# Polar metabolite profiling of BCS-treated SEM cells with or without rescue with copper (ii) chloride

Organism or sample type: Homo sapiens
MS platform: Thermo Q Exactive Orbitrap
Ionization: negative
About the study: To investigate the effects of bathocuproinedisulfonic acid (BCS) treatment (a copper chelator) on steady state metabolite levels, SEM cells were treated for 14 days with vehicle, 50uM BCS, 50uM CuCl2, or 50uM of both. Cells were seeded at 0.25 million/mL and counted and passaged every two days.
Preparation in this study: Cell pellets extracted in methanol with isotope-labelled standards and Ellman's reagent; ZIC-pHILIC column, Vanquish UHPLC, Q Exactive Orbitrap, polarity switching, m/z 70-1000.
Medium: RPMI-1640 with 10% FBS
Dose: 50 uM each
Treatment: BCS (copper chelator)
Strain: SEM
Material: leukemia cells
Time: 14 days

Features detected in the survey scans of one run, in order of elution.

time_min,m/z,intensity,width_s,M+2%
2.83,335.041,3.8e5,18,-
2.83,209.009,3.6e5,15,-
2.83,108.996,1.5e5,73,-
2.83,207.030,1.2e5,23,-
2.83,197.046,1.1e5,24,-
2.83,84.009,9.8e4,42,-
2.85,490.881,1.1e6,42,-
2.85,519.069,7.7e5,30,-
2.85,260.530,2.5e5,14,-
2.85,541.050,2.0e5,26,-
2.85,429.022,2.0e5,14,-
2.85,374.046,1.4e5,13,-
2.85,105.019,1.2e5,30,-
2.88,149.024,5.2e5,17,-
2.88,167.035,3.2e5,17,-
2.88,157.051,1.8e5,67,-
2.88,173.039,1.3e5,12,-
2.90,407.002,1.2e6,26,8
2.90,260.029,7.5e5,28,-
2.90,492.876,2.5e5,42,-
2.90,577.124,2.4e5,26,-
2.90,209.057,9.3e5,27,-
2.90,102.002,6.3e5,9,-
2.90,132.012,6.2e5,9,-
2.90,178.051,3.9e5,15,-
2.90,190.055,3.8e5,12,-
2.90,197.009,3.1e5,24,-
2.90,181.062,3.0e5,21,-
2.90,435.014,2.7e5,6,-
2.90,109.041,2.7e5,11,-
2.90,153.067,2.6e5,28,-
2.90,179.046,2.5e5,46,-
2.90,255.051,2.2e5,24,-
2.90,161.989,2.1e5,61,-
2.90,165.031,2.1e5,27,-
2.90,536.095,1.8e5,15,-
2.90,352.991,1.7e5,13,-
2.90,263.056,1.7e5,10,-
2.90,339.036,1.6e5,12,-
2.90,185.009,1.5e5,9,-
2.90,139.040,1.3e5,37,-
2.90,114.002,1.2e5,11,-
2.90,153.979,1.1e5,23,-
2.90,370.974,1.0e5,8,-
2.90,351.036,1.0e5,24,-
2.90,94.030,1.0e5,9,-
2.90,343.068,9.8e4,30,-
2.93,211.073,1.3e6,11,-
2.93,195.041,6.4e5,22,-
2.93,128.035,4.8e5,107,-
2.93,192.067,4.3e5,33,-
2.93,366.970,3.5e5,27,-
2.93,123.056,3.3e5,31,-
2.93,182.046,3.0e5,21,-
2.93,339.030,1.7e5,13,-
2.93,442.932,1.6e5,28,-
2.93,147.030,1.4e5,58,-
2.93,125.024,1.2e5,42,-
2.95,353.049,1.1e6,10,2
2.95,165.019,1.1e6,33,-
2.95,100.040,5.4e5,10,-
2.95,415.007,4.7e5,9,9
2.95,313.057,2.8e5,24,-
2.95,204.034,2.7e5,24,-
2.95,199.983,2.6e5,28,-
2.95,169.026,2.2e5,13,-
2.95,154.947,2.2e5,49,-
2.95,98.025,2.1e5,37,-
2.95,371.017,2.0e5,9,-
2.95,116.035,2.0e5,13,-
2.95,113.024,1.8e5,58,-
2.95,409.151,1.5e5,8,-
2.95,232.925,1.5e5,6,-
2.95,183.030,1.3e5,42,-
2.95,139.023,1.2e5,13,-
2.95,199.072,1.2e5,9,-
2.95,166.051,1.0e5,36,-
2.97,505.997,1.3e5,9,-
2.98,87.009,5.4e5,12,-
2.98,133.087,2.0e5,19,-
2.98,113.036,1.6e5,7,-
2.98,220.936,1.1e5,25,-
2.98,251.013,9.8e4,18,-
3.00,223.029,1.3e5,12,-
3.03,116.928,2.2e5,85,-
3.05,183.012,2.6e5,55,-
3.05,141.019,1.9e5,27,-
3.05,198.041,1.8e5,21,-
3.05,111.004,1.5e5,12,-
3.08,197.021,4.3e5,16,-
3.08,229.035,1.3e5,20,-
3.10,172.958,3.8e5,54,-
3.10,258.921,3.6e5,52,-
3.10,137.024,2.6e5,37,-
3.10,233.046,1.7e5,15,-
3.10,298.914,1.4e5,45,-
3.10,189.041,1.1e5,21,-
3.13,259.045,3.9e5,34,-
3.13,198.954,2.9e5,55,-
3.13,149.998,2.5e5,69,-
3.13,491.884,1.9e5,37,-
3.13,396.947,1.2e5,13,-
3.13,283.046,1.1e5,40,-
3.15,309.062,3.3e5,12,-
3.15,235.025,1.1e5,27,-
3.15,222.982,1.1e6,51,-
3.15,397.947,7.1e5,13,-
3.15,139.051,2.8e5,22,-
3.15,199.025,2.3e5,18,-
3.15,192.013,2.1e5,15,-
3.15,122.025,1.4e5,21,-
3.15,544.967,1.3e5,20,-
3.15,253.047,1.3e5,25,-
3.15,285.025,1.3e5,13,-
3.15,135.045,1.1e5,10,-
3.15,355.068,1.1e5,24,-
3.15,269.030,1.0e5,22,-
3.17,446.971,3.2e5,45,11
3.17,480.891,2.8e5,24,-
3.17,330.980,1.9e5,73,-
3.18,211.061,5.5e5,12,-
3.18,170.046,4.4e5,13,-
3.18,180.989,3.1e5,95,-
3.18,193.062,2.9e5,28,-
3.18,742.956,2.2e5,21,-
3.18,447.015,1.5e5,7,-
3.18,370.973,1.4e5,16,-
3.18,424.958,1.3e5,13,-
3.18,181.026,1.2e5,27,-
3.18,88.004,1.1e5,36,-
3.18,409.976,1.1e5,16,-
3.18,173.046,1.0e5,34,-
3.20,138.986,7.2e5,7,-
3.20,287.041,4.8e5,14,-
3.20,126.020,1.9e5,13,-
3.20,194.989,1.8e5,81,-
3.20,159.066,1.8e5,72,-
3.20,136.040,1.7e5,48,-
3.20,177.997,1.4e5,16,-
3.20,380.906,1.0e5,18,-
3.23,169.098,2.2e5,86,-
3.23,243.992,1.6e5,19,-
3.23,183.078,1.4e5,40,-
3.25,426.962,3.5e5,6,-
3.25,145.051,1.9e5,86,-
3.25,327.072,1.1e5,28,-
3.28,204.981,6.4e5,13,-
3.28,76.970,4.2e5,102,-
3.28,168.030,3.4e5,22,-
3.28,186.004,2.8e5,13,-
3.28,152.044,2.5e5,15,-
3.28,320.973,2.3e5,19,-
3.28,85.029,1.8e5,88,-
3.28,117.056,1.6e5,33,-
3.28,131.035,1.5e5,63,-
3.28,186.114,1.1e5,10,-
3.28,329.052,1.1e5,4,-
3.30,458.843,1.6e5,30,-
3.30,167.994,1.8e6,13,-
3.30,166.999,4.9e5,19,-
3.30,170.010,2.7e5,16,-
3.30,584.910,2.3e5,13,-
3.30,346.981,1.2e5,16,-
3.30,113.061,1.2e5,13,-
3.30,273.062,1.1e5,12,-
3.32,290.979,3.7e5,27,-
3.32,449.921,1.6e5,19,-
3.33,319.970,1.4e6,16,-
3.33,257.030,4.8e5,16,-
3.33,171.030,4.3e5,13,-
3.33,322.981,3.0e5,16,-
3.33,427.179,2.9e5,7,-
3.33,71.014,2.1e5,9,-
3.33,118.005,2.0e5,25,-
3.33,227.997,1.9e5,22,-
3.33,130.993,1.8e5,66,-
3.33,282.008,1.7e5,6,-
3.33,166.016,1.6e5,72,-
3.33,185.046,1.4e5,40,-
3.33,226.181,1.2e5,6,-
3.33,164.035,1.2e5,16,-
3.33,181.051,1.2e5,9,-
3.35,179.035,4.3e5,21,-
3.35,453.991,4.2e5,16,-
3.35,888.856,3.4e5,16,-
3.35,887.861,2.8e5,16,-
3.35,908.839,2.7e5,15,-
3.35,127.040,2.2e5,45,-
3.35,553.940,1.9e5,11,-
3.35,220.147,1.7e5,12,-
3.35,321.965,1.4e5,4,-
3.37,297.047,2.6e5,100,-
3.37,426.913,1.6e6,9,-
3.37,117.019,8.5e5,12,-
3.37,448.920,8.4e5,22,-
3.37,112.987,5.4e5,7,-
3.37,161.009,4.7e5,12,-
3.37,462.901,4.3e5,35,-
3.37,200.002,3.1e5,55,-
3.37,135.971,3.1e5,24,-
